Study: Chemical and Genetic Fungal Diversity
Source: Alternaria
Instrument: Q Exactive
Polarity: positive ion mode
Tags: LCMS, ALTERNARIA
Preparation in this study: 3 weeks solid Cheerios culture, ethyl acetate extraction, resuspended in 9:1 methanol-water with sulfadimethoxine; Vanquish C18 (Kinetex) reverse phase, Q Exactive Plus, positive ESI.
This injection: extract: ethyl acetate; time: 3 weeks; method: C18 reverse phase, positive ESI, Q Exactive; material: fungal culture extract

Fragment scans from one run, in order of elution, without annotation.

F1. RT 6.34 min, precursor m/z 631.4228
strong (>30%): 335.189
medium (5-30%): 263.131 281.142 317.178 336.192 353.199 376.215
weak (<5%): 304.158 354.202 377.218

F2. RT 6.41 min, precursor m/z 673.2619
strong (>30%): 392.066 420.097 448.128 476.160
medium (5-30%): 239.237 313.273 331.284 336.003 350.055 364.035 373.048 393.068 421.100 449.132 477.163
weak (<5%): 95.085 314.277 345.016

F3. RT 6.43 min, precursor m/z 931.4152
strong (>30%): 230.982 313.060 325.060 336.173 337.180 355.191 410.210 607.316
medium (5-30%): 212.971 288.052 310.060 311.041 343.070 365.054 411.216 533.280 573.270 608.318

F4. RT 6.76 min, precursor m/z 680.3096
strong (>30%): 412.156 465.131 609.260 680.308
medium (5-30%): 270.041 288.052 336.075 364.070 421.141 438.144 440.189 442.203 447.117 448.127 466.134 483.205 610.263 637.291

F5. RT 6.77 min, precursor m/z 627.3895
strong (>30%): 333.173 351.183 374.200 627.392
medium (5-30%): 352.187 369.194 375.203
weak (<5%): 334.176 370.195 392.211

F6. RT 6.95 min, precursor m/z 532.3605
strong (>30%): 220.094 335.255 532.360
medium (5-30%): 336.258
weak (<5%): 221.098 335.189 353.199

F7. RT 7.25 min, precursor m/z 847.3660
strong (>30%): 392.066 448.128
medium (5-30%): 201.163 336.003 345.016 393.069 432.096 449.133 476.123 606.237 650.264
weak (<5%): 175.148 229.195 350.056 374.056 406.081 443.089 487.115

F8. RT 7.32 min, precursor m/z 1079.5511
strong (>30%): 465.131 609.260 680.309
medium (5-30%): 364.071 412.156 421.141 438.143 440.189 442.204 448.128 466.134 483.206 610.264 637.292 662.299 681.313 708.303 882.440

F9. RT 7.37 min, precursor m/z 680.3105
strong (>30%): 412.156 465.131 609.260 680.307
medium (5-30%): 270.042 288.052 336.076 364.071 421.141 438.144 440.189 442.203 447.118 448.128 466.134 483.205 610.263 637.291

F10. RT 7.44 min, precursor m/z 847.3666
strong (>30%): 392.066 448.128
medium (5-30%): 175.148 201.164 336.003 345.016 393.069 432.097 449.132 476.123 606.238 650.263
weak (<5%): 350.055 374.055 406.081 443.087 477.127 487.115

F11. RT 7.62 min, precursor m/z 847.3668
strong (>30%): 392.066 448.128
medium (5-30%): 175.148 201.164 336.003 345.016 393.069 432.097 449.133 476.123 606.238 650.263
weak (<5%): 184.073 229.195 350.055 374.055 406.081 487.115

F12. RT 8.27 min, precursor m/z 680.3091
strong (>30%): 412.156 465.131 609.260 680.309
medium (5-30%): 270.042 288.052 336.076 364.071 421.141 438.144 440.188 442.203 447.118 448.127 466.134 483.206 610.263 637.292

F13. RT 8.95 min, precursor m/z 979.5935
strong (>30%): 537.302 699.353 979.593
medium (5-30%): 365.104 700.357 817.541
weak (<5%): 203.052 259.078 306.278 347.094 421.130 538.306 818.544

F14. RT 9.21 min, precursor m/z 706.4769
strong (>30%): 401.205
medium (5-30%): 120.966 402.209 706.476
weak (<5%): 321.239

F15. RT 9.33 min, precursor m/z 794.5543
strong (>30%): 163.039 220.094 597.448
medium (5-30%): 164.042 184.073 598.451 794.562
weak (<5%): 67.054 69.070 81.070 83.086 93.070 95.085 109.101 121.101 135.044 145.029 457.232

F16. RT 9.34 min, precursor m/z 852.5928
strong (>30%): 220.094 655.489 852.592
medium (5-30%): 199.133 319.224 375.250 656.492
weak (<5%): 81.070 200.136 221.097 309.278 310.282 337.273

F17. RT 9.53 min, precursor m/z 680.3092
strong (>30%): 412.156 465.131 609.260 680.312
medium (5-30%): 270.042 288.052 336.076 364.071 421.141 438.143 440.188 442.203 447.118 448.127 453.183 466.134 610.263 637.292

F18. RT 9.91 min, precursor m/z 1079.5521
strong (>30%): 412.156 465.131 609.260 680.310
medium (5-30%): 364.071 421.141 438.144 440.189 442.204 453.185 466.135 483.207 484.215 610.264 637.293 681.313 708.306 882.443

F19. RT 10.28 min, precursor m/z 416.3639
strong (>30%): 151.075 416.364
medium (5-30%): 150.067 152.082 191.106
weak (<5%): 164.083 177.091 192.110 205.122

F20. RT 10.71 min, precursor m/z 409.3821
strong (>30%): 69.070 81.070 95.085 107.085 109.101 121.101 123.117 135.117 137.133 149.132 163.148 191.179 409.386
medium (5-30%): 57.070 83.085 177.163 203.179 217.195

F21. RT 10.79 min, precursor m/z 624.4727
strong (>30%): 624.477
medium (5-30%): 109.101 306.279 424.413
weak (<5%): 102.091 130.993 145.922 194.117 233.037 276.737 319.226 344.257 455.195 456.204 494.947 511.263 512.260 568.329

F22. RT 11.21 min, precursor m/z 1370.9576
strong (>30%): 439.202 495.265 496.268 551.328 607.390 663.452 664.455
medium (5-30%): 383.139 440.205 497.271 552.331 608.393 665.459 708.508
weak (<5%): 327.077 384.143 553.334 609.394

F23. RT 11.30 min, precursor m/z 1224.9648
strong (>30%): 306.278 324.289 439.202 495.265
medium (5-30%): 282.279 300.289 307.282 325.292 383.139 440.206 496.268 551.328 552.331 607.390 608.393 663.452 664.455
weak (<5%): 327.077

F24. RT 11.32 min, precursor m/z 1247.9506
strong (>30%): 584.500 585.503
medium (5-30%): 685.433 686.436
weak (<5%): 586.505 726.460

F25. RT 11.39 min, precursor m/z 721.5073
strong (>30%): 58.065 59.061
medium (5-30%): 60.081
weak (<5%): 495.267

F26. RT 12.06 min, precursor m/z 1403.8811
strong (>30%): 1403.881
medium (5-30%): 509.146 567.188 843.394 845.410 1123.635
weak (<5%): 347.094 365.104 519.292 521.307 527.157 681.343 683.358 799.530 844.399 846.413 1079.769 1124.637

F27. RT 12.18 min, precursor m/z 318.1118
strong (>30%): 272.080 295.096
medium (5-30%): 254.069 273.084 277.086 290.091 318.113
weak (<5%): 60.044 229.075 236.057 291.092 296.099 313.107

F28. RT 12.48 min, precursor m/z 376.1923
strong (>30%): 335.165
medium (5-30%): 55.935 177.088 207.098 288.840 333.151 334.157 336.171 376.190
weak (<5%): 72.937 90.948 113.060 151.976 255.068 306.850 311.856 331.135 332.141
